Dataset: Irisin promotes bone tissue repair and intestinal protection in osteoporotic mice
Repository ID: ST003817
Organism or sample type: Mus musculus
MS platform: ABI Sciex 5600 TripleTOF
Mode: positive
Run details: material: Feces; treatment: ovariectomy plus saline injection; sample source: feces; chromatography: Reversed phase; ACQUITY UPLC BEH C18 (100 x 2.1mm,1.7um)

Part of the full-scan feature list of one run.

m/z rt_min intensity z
553.3196 3.31 1.6e6 1
365.1963 3.31 1.2e6 -
531.3382 3.31 1.0e6 -
281.0812 3.31 8.8e5 -
317.1391 3.31 8.5e5 -
281.1177 3.32 5.5e6 1
299.1280 3.32 2.8e6 -
548.3647 3.32 2.3e6 1
409.3067 3.32 1.7e6 1
377.2802 3.32 1.1e6 -
334.1654 3.32 1.1e6 -
468.2498 3.34 4.3e6 1
609.3290 3.34 1.6e6 1
128.1072 3.34 1.3e6 -
241.1701 3.34 8.9e5 -
282.1026 3.34 8.7e5 -
180.1021 3.35 7.0e6 1
305.1863 3.35 6.3e6 1
387.1589 3.35 3.2e6 -
489.3069 3.35 1.7e6 -
565.3965 3.35 8.8e5 -
484.3024 3.36 3.3e6 1
312.1445 3.36 2.8e6 1
333.1814 3.36 1.0e6 -
305.1499 3.37 2.7e6 1
592.3906 3.37 2.2e6 1
321.1450 3.37 2.1e6 -
597.3456 3.37 1.6e6 1
575.3644 3.37 1.1e6 -
304.1182 3.37 8.6e5 -
537.3901 3.37 8.5e5 -
470.2658 3.39 4.2e6 1
303.1342 3.39 2.8e6 1
127.1119 3.39 2.7e6 -
330.1739 3.39 1.7e6 -
364.2593 3.39 1.4e6 -
137.0961 3.39 9.0e5 -
611.3450 3.39 8.9e5 -
217.1074 3.40 4.2e6 1
351.2173 3.40 3.0e6 1
